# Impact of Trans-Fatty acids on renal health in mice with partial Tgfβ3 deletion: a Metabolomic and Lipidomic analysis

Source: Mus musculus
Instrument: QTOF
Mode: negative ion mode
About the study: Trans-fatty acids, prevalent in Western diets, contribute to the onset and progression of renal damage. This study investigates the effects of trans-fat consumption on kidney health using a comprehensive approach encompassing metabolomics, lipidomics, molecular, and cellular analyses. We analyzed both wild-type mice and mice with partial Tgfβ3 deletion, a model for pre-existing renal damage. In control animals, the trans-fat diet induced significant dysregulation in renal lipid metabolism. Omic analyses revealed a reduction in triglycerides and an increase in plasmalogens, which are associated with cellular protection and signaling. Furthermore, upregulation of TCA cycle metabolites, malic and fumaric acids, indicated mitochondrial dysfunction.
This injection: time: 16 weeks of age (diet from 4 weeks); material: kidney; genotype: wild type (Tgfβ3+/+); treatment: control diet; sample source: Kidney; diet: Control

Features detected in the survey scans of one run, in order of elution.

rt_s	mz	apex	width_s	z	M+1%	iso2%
144	680.318	1.6e3	7	-	-	-
145	305.216	1.2e3	10	-	-	-
145	529.313	1.0e3	23	-	-	-
146	235.925	1.3e3	5	-	-	-
146	656.318	9.8e2	12	-	-	-
147	256.936	1.1e3	10	-	-	-
147	632.318	8.9e2	13	-	-	-
148	176.950	9.1e2	98	-	-	-
148	172.867	9.1e2	78	-	-	-
151	469.284	3.0e3	8	1	21	-
151	557.289	1.1e3	8	-	-	-
151	221.969	9.6e2	21	-	-	-
152	407.188	1.7e3	9	-	-	-
152	513.312	1.4e3	7	1	40	-
154	509.289	2.6e3	10	1	34	-
154	217.861	1.9e3	656	-	-	-
155	590.343	2.2e3	18	1	35	-
156	255.233	3.2e3	17	-	-	-
156	183.923	9.3e2	120	-	-	-
156	221.975	9.2e2	14	-	-	-
157	520.266	1.6e3	9	1	32	-
157	552.203	1.0e3	8	-	-	-
158	736.138	2.7e3	15	1	66	23
158	352.858	1.9e3	32	-	-	-
160	119.010	1.1e3	22	-	-	-
161	417.212	2.0e3	19	-	-	-
164	608.318	3.1e3	14	1	44	-
164	592.299	2.0e3	10	1	35	-
164	685.253	1.9e3	12	1	44	-
164	460.003	1.9e3	510	-	-	-
164	430.047	1.0e3	142	-	-	-
165	671.274	9.0e2	11	-	-	-
166	640.256	1.1e3	13	-	-	-
167	355.987	1.7e3	505	1	33	-
168	256.934	1.3e3	70	-	-	-
169	460.283	2.7e3	9	1	28	-
169	526.294	1.5e3	9	-	-	-
170	253.920	1.8e3	82	-	-	-
170	409.236	1.0e3	21	-	-	-
170	367.232	1.0e3	29	-	-	-
171	447.273	1.4e3	6	-	-	-
173	296.992	1.0e3	205	-	-	-
174	522.193	1.7e3	8	-	-	-
174	498.192	1.4e3	8	-	-	-
174	236.954	1.2e3	14	-	-	-
174	528.309	9.8e2	9	-	-	-
175	186.935	1.3e3	166	-	-	-
175	158.940	8.8e2	86	-	-	-
176	391.226	2.9e3	11	1	25	-
178	281.249	2.1e3	11	-	-	-
178	546.282	1.6e3	10	1	42	-
178	221.970	1.1e3	15	-	-	-
178	578.218	9.4e2	7	-	-	-
179	271.228	1.7e3	20	-	-	-
179	465.921	1.0e3	45	-	-	-
180	546.192	2.2e3	9	1	52	-
182	455.354	1.1e3	7	-	-	-
182	386.983	9.6e2	68	-	-	-
183	639.397	9.5e2	7	-	-	-
186	292.982	1.0e3	21	-	-	-
187	506.326	1.6e3	14	1	34	-
188	221.971	1.0e3	10	-	-	-
188	119.010	9.5e2	37	-	-	-
189	522.284	1.4e3	26	-	-	-
190	466.296	9.7e2	9	-	-	-
191	239.018	8.9e2	122	-	-	-
194	330.031	2.2e3	211	-	-	-
195	403.048	2.0e3	321	-	-	-
195	327.034	1.2e3	124	-	-	-
196	365.236	2.0e3	9	-	-	-
196	438.297	1.2e3	11	-	-	-
196	255.942	1.0e3	89	-	-	-
197	292.984	8.8e2	11	-	-	-
198	417.240	9.0e2	33	-	-	-
200	104.929	9.7e2	76	-	-	-
201	310.966	1.6e3	183	-	-	-
201	239.905	1.6e3	147	-	-	-
201	554.346	9.7e2	13	-	-	-
201	341.109	9.1e2	188	-	-	-
204	399.148	8.8e2	19	-	-	-
205	297.244	1.1e3	20	-	-	-
205	430.167	8.8e2	21	-	-	-
206	474.193	2.0e3	9	1	27	-
206	389.194	9.3e2	15	-	-	-
207	151.923	1.6e3	55	-	-	-
209	235.925	1.6e3	57	-	-	-
209	527.355	1.3e3	19	-	-	-
212	409.263	1.3e3	13	-	-	-
213	150.981	9.2e2	86	-	-	-
213	164.895	9.1e2	36	-	-	-
214	244.973	1.6e3	393	-	-	-
214	292.981	9.6e2	15	-	-	-
217	456.009	9.2e2	94	-	-	-
217	253.217	8.9e2	30	-	-	-
218	147.965	2.6e3	579	-	-	-
220	500.208	2.7e3	8	1	30	-
220	473.310	1.4e3	17	-	-	-
220	152.902	1.2e3	9	-	-	-
222	131.897	9.4e2	121	-	-	-
224	281.968	1.2e3	81	-	-	-
